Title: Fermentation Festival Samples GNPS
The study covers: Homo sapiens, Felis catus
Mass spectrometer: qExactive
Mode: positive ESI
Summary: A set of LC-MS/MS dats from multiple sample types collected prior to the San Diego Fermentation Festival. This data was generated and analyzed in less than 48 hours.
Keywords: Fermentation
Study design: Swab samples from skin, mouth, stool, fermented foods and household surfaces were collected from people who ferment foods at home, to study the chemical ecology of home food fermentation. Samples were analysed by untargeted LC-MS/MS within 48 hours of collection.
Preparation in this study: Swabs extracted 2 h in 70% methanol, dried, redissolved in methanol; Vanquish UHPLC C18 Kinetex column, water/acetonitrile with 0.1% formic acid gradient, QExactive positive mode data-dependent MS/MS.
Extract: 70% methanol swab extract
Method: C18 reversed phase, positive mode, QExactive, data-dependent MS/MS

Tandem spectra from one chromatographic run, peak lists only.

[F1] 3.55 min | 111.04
111.0807,100.0
111.0441,33.6

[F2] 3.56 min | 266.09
105.0338,100.0
253.0154,50.0
163.0751,31.4
235.0047,26.5
130.9791,19.7
150.9839,13.6
182.9739,10.0
212.9845,10.0
148.9893,9.1
209.0252,8.1
200.9841,5.1
191.0152,3.9
106.0374,3.4
207.0317,2.2
187.0050,2.1

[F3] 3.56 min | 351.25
107.0860,100.0
125.0962,96.8
183.1014,82.4
111.0807,81.6
147.1167,79.5
277.2158,79.1
333.2052,74.4
101.0599,73.5
109.1014,73.2
209.1172,70.7
119.0856,70.0
161.1321,67.4
133.1012,66.4
189.1269,64.6
149.0962,64.0
121.1016,63.4
315.1939,51.0
151.1121,49.0

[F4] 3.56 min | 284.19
163.0753,100.0
105.0337,51.3
244.0641,20.0
106.0370,18.3
197.0117,5.1
115.1521,2.8

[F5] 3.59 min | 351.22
101.0600,100.0
107.0858,88.8
125.0961,84.1
333.2052,72.9
135.1167,69.8
147.1167,68.2
277.2155,68.1
183.1017,67.2
121.1013,66.5
109.1014,65.6
133.1011,63.3
119.0858,62.1
259.2055,61.2
161.1320,60.2
209.1166,59.8
195.1010,54.5
137.0962,54.0
189.1268,53.0

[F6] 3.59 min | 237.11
105.0338,100.0
163.0752,58.4
115.0755,39.2
107.0858,4.7
121.1012,4.5
109.1015,4.2
219.1483,4.0
109.0649,4.0
163.1115,3.8
105.0704,3.5
135.1166,3.4
133.1013,3.3

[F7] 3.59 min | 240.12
164.0786,100.0
106.0371,85.6
105.0338,74.5
163.0752,31.0

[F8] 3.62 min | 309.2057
309.2018,100.0
291.1944,74.4
205.1221,56.1
273.1847,47.3
223.1326,29.9
125.0963,27.8
105.0338,27.7
165.0909,27.0
149.0596,23.9
107.0858,22.7
119.0858,20.7
193.1222,20.5
127.1118,20.1
123.0806,18.6
229.0287,18.2
137.0960,18.0
109.0651,17.5
109.1015,16.6

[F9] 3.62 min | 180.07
105.0338,100.0
173.0484,13.0
133.0171,9.6
112.9912,5.6
115.0068,4.8
131.0016,4.7
106.0371,4.4
151.0275,2.8
171.0328,2.7
149.0122,2.1

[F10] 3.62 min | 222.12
149.0121,100.0
131.0017,46.2
109.1015,21.0
167.0226,18.9
152.0589,18.0
106.0371,15.6
105.0338,14.6
185.1011,11.4
213.1143,10.5
164.0783,10.4
161.0644,10.4
217.0737,8.7
166.0572,7.8
172.0751,7.4
194.1057,6.8
100.9914,4.6
176.0957,4.4
119.0857,4.2

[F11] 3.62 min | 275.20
275.2000,100.0
133.1010,47.1
147.1167,31.3
119.0855,29.5
105.0701,27.2
145.1013,19.8
257.1895,19.7
131.0857,17.9
107.0857,12.4
161.1321,11.8
239.1785,11.5
149.0962,11.4
163.1117,11.2
109.1013,10.9
159.1166,10.0
173.1321,9.6
121.1011,8.4
159.0438,7.6

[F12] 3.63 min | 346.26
173.1172,100.0
275.1999,66.7
155.1063,55.7
109.1013,55.1
107.0858,53.1
125.0962,36.1
133.1013,31.5
159.1166,28.7
189.1122,28.2
149.1323,28.1
195.1380,27.1
119.0855,24.7
121.1012,21.5
149.0956,20.7
105.0701,19.6
257.1891,18.5
145.1009,18.3
135.1167,17.7

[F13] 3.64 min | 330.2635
170.1172,100.0
188.1279,81.6
172.1693,57.9
109.1014,33.3
174.1121,22.6
152.1067,16.7
158.1537,15.1
312.2523,13.5
138.0913,12.9
127.1121,9.8
277.1799,9.6
186.1488,6.5
156.1019,6.2
107.0857,5.7
125.0962,5.5
153.0912,5.3
277.2149,5.2
295.2263,5.0

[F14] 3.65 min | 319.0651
261.0233,100.0
275.0389,52.7
220.9921,28.1
301.0544,24.7
319.0654,24.1
243.0126,16.6
105.0338,16.3
202.9807,3.5
116.9663,2.1

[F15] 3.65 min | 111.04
111.0806,100.0
111.0444,50.3

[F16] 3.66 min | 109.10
109.1014,100.0
107.0858,6.0
107.0488,0.9

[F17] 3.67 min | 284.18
163.0750,100.0
105.0338,40.0
197.0119,37.6
106.0369,11.5
121.1017,6.3
215.0222,5.7
227.0573,4.9
117.0915,4.5

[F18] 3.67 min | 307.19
289.1793,100.0
307.1881,96.8
135.0802,24.8
163.0751,23.2
271.1683,22.3
125.0965,22.3
149.0596,21.3
261.1848,20.0
121.0650,19.4
119.0857,19.3
109.0650,17.8
107.0858,17.7
149.0961,17.4
123.0805,16.5
159.0801,16.4
205.1220,14.7
243.1736,14.3
109.1014,14.3

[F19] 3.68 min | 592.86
535.2853,100.0
261.1086,50.9
479.6801,31.3
262.1135,28.7

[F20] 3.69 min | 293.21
275.2001,100.0
293.2107,87.7
151.1116,69.2
107.0858,58.2
149.0959,51.3
119.0857,44.5
133.1011,39.7
125.0961,37.3
137.0959,37.3
163.1114,35.7
123.0806,34.8
147.1165,34.7
159.1167,33.0
145.1011,32.6
109.1017,31.7
177.1273,30.4
105.0702,28.7
135.1170,25.6

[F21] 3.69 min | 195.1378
135.1168,100.0
195.1377,95.3
133.1012,93.1
149.1324,83.5
159.1166,66.5
107.0857,61.0
177.1273,55.6
131.0855,36.3
117.0701,32.7
121.1012,31.4
105.0700,16.6
121.0650,15.9
151.1116,15.3
111.0807,15.1
135.0805,12.9
109.1014,10.4
119.0856,9.7
123.1169,8.3

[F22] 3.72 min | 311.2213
125.0962,100.0
275.1999,76.1
107.0858,58.4
293.2101,53.8
109.1014,40.7
133.1012,39.7
149.0960,36.1
121.1013,32.9
189.1119,32.6
111.0808,32.2
163.1114,30.4
119.0857,29.8
151.1116,27.7
139.1120,26.3
159.1166,25.8
123.1169,24.6
147.1165,24.1
123.0803,23.2

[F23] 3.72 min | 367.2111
367.2087,100.0
349.2001,11.8
275.1998,10.2
107.0858,5.9
123.0804,5.5
151.1117,4.9
251.1252,4.7
125.0961,4.4
149.0960,4.3
179.1063,4.0
119.0858,4.0
195.0998,3.9
331.1899,3.9
105.0702,3.7
163.1118,3.7
111.0807,3.7
109.0649,3.5
121.1014,3.2

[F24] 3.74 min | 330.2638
173.1172,100.0
174.1125,76.2
109.1015,62.2
277.2155,55.4
155.1065,51.2
138.0912,42.8
195.1378,32.0
125.0965,31.0
107.0858,26.2
149.1332,25.9
121.1011,25.7
189.1121,22.5
133.1012,22.4
119.0859,21.0
295.2262,19.2
276.2029,18.9
137.0961,18.9
135.1168,18.0

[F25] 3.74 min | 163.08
139.9821,100.0
105.0338,64.8
116.9663,18.8

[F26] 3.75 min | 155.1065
109.1014,100.0
113.9639,12.9
137.0960,12.5
155.1065,7.2
111.0806,4.1
119.0856,3.6
131.9742,3.0
107.0857,3.0

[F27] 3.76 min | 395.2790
127.1117,100.0
125.0962,62.5
155.1064,55.0
153.0907,54.7
395.2846,47.9
127.0753,41.7
171.1169,39.0
173.1326,31.7
109.0649,31.3
133.1010,31.1
189.1273,30.7
109.1017,30.0
107.0857,29.6
151.1112,28.7
123.0805,28.2
119.0856,28.1
211.1313,26.2
163.1120,26.2

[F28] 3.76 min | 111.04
105.0448,100.0

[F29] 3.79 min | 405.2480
125.0962,100.0
189.1120,94.2
245.1380,44.9
227.1275,43.4
217.1433,42.5
387.2380,28.3
171.1014,24.0
107.0858,21.6
143.1066,15.9
369.2269,14.9
153.0909,10.8
135.0803,8.3
199.1325,7.0
295.1902,4.0
109.1014,3.3
364.1107,3.2
277.2163,2.7
259.1689,2.3

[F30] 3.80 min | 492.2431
175.1116,100.0
117.0700,98.8
235.1323,35.4
157.1012,34.7
133.1012,28.9
131.0855,22.0
105.0702,11.4
129.0701,10.9
330.2625,10.7
193.1212,9.3
213.1120,8.7
121.0653,8.4
147.0800,5.1
142.0772,4.3
227.1274,2.7
109.0651,2.6
295.1537,2.6
147.1167,2.5

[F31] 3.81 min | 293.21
293.2107,100.0
275.1998,98.5
151.1116,65.6
107.0859,41.6
163.1114,34.9
149.0959,34.2
125.0960,34.0
137.0959,33.5
133.1011,33.4
119.0858,33.0
109.1014,32.0
105.0702,30.3
123.0805,29.8
121.1013,29.0
147.1168,27.6
131.0855,24.4
145.1010,22.7
159.1168,22.6

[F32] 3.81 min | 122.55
116.9664,100.0
117.9661,55.6
105.0337,25.4
100.0248,22.5

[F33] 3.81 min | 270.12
252.1145,100.0
212.0834,58.6
176.1432,43.2
184.0522,11.7
194.0729,7.3
119.0856,2.3

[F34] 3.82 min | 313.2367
109.1014,100.0
277.2157,86.4
125.0961,63.8
121.1012,54.2
107.0858,53.6
139.1116,51.5
135.1167,48.5
119.0856,38.3
149.1323,37.7
151.1115,35.9
173.1170,35.9
137.0959,35.4
147.1166,33.8
123.0804,33.1
155.1062,30.7
133.1011,28.7
249.2208,27.5
161.1323,26.8

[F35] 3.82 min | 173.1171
109.1014,100.0
150.0139,11.9
173.1170,11.7
155.1065,8.1
119.0858,7.9
122.0195,4.7
132.0036,3.7
137.0965,3.5
111.0807,2.9

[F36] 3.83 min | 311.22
275.1999,100.0
293.2097,78.6
125.0961,57.8
107.0857,43.6
121.1013,37.9
109.1014,34.8
133.1010,33.8
119.0856,31.4
149.0961,29.3
139.1115,29.2
257.1895,28.8
163.1116,26.4
123.0805,25.4
105.0700,23.9
147.1165,23.7
131.0855,22.9
159.1165,22.6
135.1167,21.9

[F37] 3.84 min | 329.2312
275.2001,100.0
121.1013,56.7
293.2112,50.2
139.1115,39.2
107.0858,33.8
133.1010,33.4
149.0961,33.1
109.1013,31.6
125.0963,25.9
119.0857,25.8
141.0906,25.3
151.1114,24.5
167.1069,23.8
123.0808,22.2
221.1532,22.0
155.1067,21.5
147.1163,20.8
111.0808,20.5

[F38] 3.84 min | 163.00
139.9820,100.0
105.0338,23.7
116.9663,21.9

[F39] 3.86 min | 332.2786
314.2681,100.0
296.2582,75.3
149.0596,64.2
278.2478,48.2
253.0853,26.3
121.1008,24.6
209.0595,21.8
135.1169,19.2
260.2371,14.9
123.1169,14.3
109.1013,14.1
248.2368,13.6
119.0855,12.0
107.0860,7.8
105.0339,7.6
131.0856,6.8
278.2200,6.8
314.3012,6.5

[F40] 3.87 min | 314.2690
142.1590,100.0
296.2579,70.3
172.1331,59.8
314.2682,50.3
278.2473,33.0
163.0756,27.3
109.1015,23.6
154.1223,21.6
107.0861,16.1
121.1013,15.1
123.1168,8.4
107.0491,8.1
140.1066,8.1
158.1172,7.8
119.0858,7.6
135.1169,7.0
123.0804,6.9
105.0337,6.9

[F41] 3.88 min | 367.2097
367.2090,100.0
275.1998,15.4
349.1996,10.2
107.0857,7.2
133.1010,5.7
151.1120,5.5
177.1268,5.1
145.1010,5.1
293.2110,5.1
109.1016,5.0
163.1116,5.0
121.1015,4.3
149.0960,4.3
155.1067,4.0
179.1063,3.7
125.0960,3.5
123.0805,3.4
331.1901,3.2

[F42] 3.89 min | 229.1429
109.1014,100.0
229.1421,43.9
193.1221,30.1
173.1171,24.3
211.1325,24.1
212.0651,18.0
119.0854,13.5
155.1063,11.9
175.1116,9.6
155.0702,9.6
137.0963,8.4
111.0806,7.8
133.1018,7.5
147.1165,6.0
157.1008,5.9
107.0856,5.4
215.1269,5.3
110.1049,4.4

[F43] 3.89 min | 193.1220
193.1221,100.0
133.1010,81.7
123.0440,52.4
105.0703,44.4
135.1169,43.1
175.1481,38.8
119.0857,38.3
147.1166,37.8
169.9737,31.7
157.1016,30.3
175.1117,28.2
184.0934,25.6
161.0596,24.9
105.0338,19.5
133.0647,18.4
107.0860,16.4
131.0856,16.1
149.0599,14.9

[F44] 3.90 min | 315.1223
209.0595,100.0
253.0854,79.3
149.0596,12.2
153.0695,4.3
105.0336,3.6
152.0618,2.8
297.2607,2.7
181.0646,2.4
257.0810,2.3
125.0963,2.1

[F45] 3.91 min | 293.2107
293.2101,100.0
151.1116,54.9
275.1999,38.2
163.1115,22.7
107.0857,18.7
149.0958,18.4
109.1016,14.1
145.1010,13.9
223.1327,13.7
177.1270,13.3
159.1166,13.0
133.1012,13.0
165.1272,12.5
105.0701,12.3
137.0959,12.2
119.0856,12.1
121.1012,12.0
131.0856,11.7

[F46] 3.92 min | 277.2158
277.2156,100.0
135.1167,50.0
107.0858,47.6
121.1013,44.5
149.1323,40.4
147.1167,27.7
133.1010,27.5
119.0857,25.0
109.1014,24.3
259.2050,21.8
105.0701,20.0
163.1116,16.0
161.1322,15.2
131.0854,14.8
149.0962,14.8
175.1475,14.6
171.1164,13.7
145.1017,13.0

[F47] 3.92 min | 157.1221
139.1116,100.0
157.1221,95.0
121.1013,50.0
111.1171,18.7
111.0804,11.8
115.9641,8.5
139.0750,7.8
101.0600,4.2
129.0699,3.6
142.0778,2.3
129.0910,2.1

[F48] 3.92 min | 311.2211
293.2106,100.0
275.2001,47.0
139.1116,41.5
151.1116,37.9
109.1014,36.8
125.0962,31.1
163.1114,24.8
107.0858,22.4
155.1064,21.6
177.1271,20.6
149.0961,18.6
133.1013,17.2
195.1375,16.7
119.0857,16.5
137.0961,16.5
121.1012,14.8
165.1273,11.8
159.1165,11.6

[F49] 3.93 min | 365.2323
273.1845,100.0
365.2307,80.6
147.0803,54.3
131.0856,51.1
145.1010,45.5
119.0857,44.9
125.0961,43.4
135.0803,28.5
109.1014,28.3
159.1167,28.2
143.0852,27.4
117.0703,25.9
161.0957,25.0
107.0855,24.8
347.1837,22.9
105.0703,22.4
109.0650,22.0
133.1010,21.4

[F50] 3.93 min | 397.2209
125.0962,100.0
189.1120,87.1
227.1273,67.6
107.0859,24.9
171.1013,22.7
245.1372,17.5
109.1012,16.9
153.0911,16.4
209.1165,14.7
135.0805,12.4
121.1015,9.4
123.0804,9.0
155.1064,8.7
379.2079,8.2
147.1166,4.7
127.1115,4.7
149.0952,4.3
173.0958,4.1

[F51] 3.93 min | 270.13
252.1145,100.0
212.0833,57.0
176.1431,43.5
184.0522,11.4
194.0728,5.7
136.1121,2.2

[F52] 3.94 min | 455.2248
455.2227,100.0
409.2557,15.4
211.0938,13.3
267.1198,11.9
245.1379,3.4
189.1114,1.6
125.0960,1.3
391.2440,0.8
437.2117,0.7

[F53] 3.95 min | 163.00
139.9820,100.0
116.9663,26.4
105.0338,23.3
107.0857,2.3

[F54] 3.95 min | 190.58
170.0668,100.0
107.0494,46.8
167.9768,33.7
179.0721,32.6
139.9820,17.6
161.0614,16.6
188.0772,10.3
116.9663,10.2
144.0331,4.1
108.0527,3.3
154.9688,3.0
148.0832,2.1

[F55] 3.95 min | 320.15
107.0494,100.0
320.1545,41.7
170.0667,39.3
179.0721,27.4
249.0798,19.9
267.0893,12.6
189.1273,8.4
188.0777,7.8
108.0527,7.1
147.0801,6.7
279.1062,6.2
161.0616,5.3
251.0953,4.4
133.0648,4.2
233.0836,2.3
198.1175,2.2
151.0747,2.1

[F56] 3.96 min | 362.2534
291.1952,100.0
125.0962,63.6
139.1116,44.8
193.1220,41.1
179.0701,36.1
107.0858,33.7
155.1067,30.9
109.1015,30.9
209.1174,29.9
263.1992,29.0
273.1845,27.9
189.1120,27.9
213.1118,27.8
283.1912,23.5
149.0593,23.2
121.1016,22.8
133.1018,22.2
149.0961,21.7

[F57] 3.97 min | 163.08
139.9820,100.0
116.9663,28.3
105.0338,21.1
107.0858,2.5

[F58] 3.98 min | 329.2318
293.2105,100.0
193.1222,48.5
139.1116,41.9
109.1014,36.2
211.1324,35.6
157.1222,34.4
275.2002,33.1
125.0962,32.9
163.1115,32.5
151.1117,24.2
121.1012,20.5
155.1064,20.1
173.1174,19.9
195.1376,17.4
149.0959,16.9
107.0858,16.9
119.0856,15.2
111.0806,14.1

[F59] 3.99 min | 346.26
293.2106,100.0
211.1327,85.9
193.1222,59.7
125.0961,28.3
275.2003,27.2
157.1221,26.2
163.1117,21.5
139.1116,21.0
109.1014,19.2
189.1117,15.2
173.1171,14.7
121.1015,13.3
155.1068,12.7
175.1114,12.1
149.0960,11.2
147.1169,10.7
133.1013,9.4
195.1375,9.3

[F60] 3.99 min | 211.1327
193.1221,100.0
175.1115,49.8
211.1325,48.6
157.1010,48.0
147.1166,39.9
105.0702,32.2
119.0857,31.6
133.1011,29.6
131.0854,24.3
111.0808,20.9
129.0698,19.0
111.0443,18.0
149.0960,16.7
121.1013,15.5
107.0860,13.3
107.0495,12.6
109.0650,11.9
149.0595,7.6
